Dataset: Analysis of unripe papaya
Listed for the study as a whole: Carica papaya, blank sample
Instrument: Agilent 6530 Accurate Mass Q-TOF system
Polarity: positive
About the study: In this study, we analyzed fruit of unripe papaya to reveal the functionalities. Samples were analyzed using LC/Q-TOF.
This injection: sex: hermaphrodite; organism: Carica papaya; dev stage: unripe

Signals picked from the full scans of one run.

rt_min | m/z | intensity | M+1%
2.12 | 260.110 | 1.3e3 | -
2.12 | 100.932 | 1.2e3 | -
2.12 | 649.265 | 1.4e3 | -
2.13 | 142.960 | 1.8e3 | -
2.13 | 348.070 | 1.7e3 | -
2.13 | 139.965 | 1.6e3 | -
2.13 | 157.098 | 1.8e3 | -
2.13 | 143.036 | 1.3e3 | -
2.14 | 99.926 | 1.9e3 | -
2.14 | 158.082 | 1.7e3 | -
2.14 | 320.150 | 1.5e3 | -
2.14 | 253.118 | 2.5e3 | -
2.14 | 156.970 | 1.3e3 | -
2.15 | 126.964 | 1.4e3 | -
2.15 | 142.962 | 1.6e3 | -
2.15 | 206.103 | 1.4e3 | -
2.16 | 115.091 | 1.5e3 | -
2.16 | 172.981 | 1.5e3 | -
2.17 | 154.967 | 1.6e3 | -
2.17 | 159.966 | 1.3e3 | -
2.17 | 116.977 | 1.4e3 | -
2.17 | 114.976 | 1.4e3 | -
2.18 | 206.100 | 1.6e3 | -
2.18 | 959.964 | 1.5e3 | -
2.18 | 219.097 | 1.3e3 | -
2.19 | 199.999 | 1.6e3 | -
2.19 | 160.096 | 1.8e3 | -
2.19 | 238.037 | 1.6e3 | -
2.19 | 121.138 | 1.5e3 | -
2.19 | 139.967 | 1.8e3 | -
2.19 | 445.184 | 1.6e3 | -
2.19 | 307.148 | 1.5e3 | -
2.20 | 114.053 | 1.4e3 | -
2.20 | 129.054 | 1.2e3 | -
2.21 | 193.070 | 2.3e3 | -
2.21 | 99.927 | 1.9e3 | -
2.21 | 161.056 | 1.4e3 | -
2.21 | 100.932 | 1.7e3 | -
2.21 | 337.305 | 1.5e3 | -
2.22 | 147.073 | 2.3e3 | -
2.22 | 111.984 | 2.1e3 | -
2.22 | 309.129 | 1.4e3 | -
2.22 | 143.033 | 1.4e3 | -
2.23 | 70.958 | 1.3e3 | -
2.24 | 271.084 | 2.3e3 | -
2.24 | 143.960 | 1.5e3 | -
2.24 | 77.502 | 1.4e3 | -
2.24 | 694.139 | 1.2e3 | -
2.24 | 128.070 | 2.3e3 | -
2.24 | 242.092 | 1.3e3 | -
2.25 | 150.077 | 2.8e3 | -
2.25 | 131.930 | 1.2e3 | -
2.25 | 175.015 | 1.2e3 | -
2.25 | 124.964 | 1.2e3 | -
2.26 | 232.981 | 1.3e3 | -
2.26 | 112.958 | 2.2e3 | -
2.26 | 109.945 | 1.3e3 | -
2.27 | 381.115 | 2.4e3 | -
2.27 | 408.100 | 1.4e3 | -
2.27 | 142.964 | 2.1e3 | -
2.27 | 89.940 | 1.2e3 | -
2.27 | 172.977 | 1.2e3 | -
2.29 | 205.118 | 1.4e3 | -
2.29 | 100.933 | 1.5e3 | -
2.29 | 232.983 | 1.2e3 | -
2.29 | 300.129 | 2.9e3 | -
2.29 | 99.967 | 1.4e3 | -
2.29 | 159.969 | 1.4e3 | -
2.29 | 242.091 | 1.4e3 | -
2.29 | 143.959 | 1.3e3 | -
2.30 | 232.044 | 1.4e3 | -
2.30 | 142.052 | 1.2e3 | -
2.30 | 200.000 | 2.5e3 | -
2.30 | 139.966 | 2.3e3 | -
2.31 | 157.966 | 2.6e3 | -
2.31 | 186.961 | 1.8e3 | -
2.32 | 124.961 | 1.6e3 | -
2.32 | 125.966 | 1.2e3 | -
2.32 | 143.961 | 1.2e3 | -
2.32 | 175.070 | 2.1e3 | -
2.34 | 189.122 | 2.1e3 | -
2.34 | 154.967 | 1.9e3 | -
2.34 | 136.062 | 1.3e3 | -
2.34 | 231.132 | 1.2e3 | -
2.34 | 137.964 | 1.2e3 | -
2.35 | 143.034 | 1.3e3 | -
2.35 | 177.037 | 1.3e3 | -
2.35 | 176.091 | 2.3e3 | -
2.36 | 121.138 | 1.4e3 | -
2.37 | 250.127 | 2.1e3 | -
2.38 | 130.087 | 1.6e3 | -
2.38 | 142.963 | 3.0e3 | -
2.38 | 114.981 | 1.8e3 | -
2.38 | 139.970 | 1.5e3 | -
2.38 | 124.963 | 1.3e3 | -
2.39 | 142.966 | 2.7e3 | -
2.39 | 73.084 | 1.5e3 | -
2.40 | 100.937 | 1.4e3 | -
2.41 | 143.963 | 1.5e3 | -
2.41 | 231.975 | 1.6e3 | -
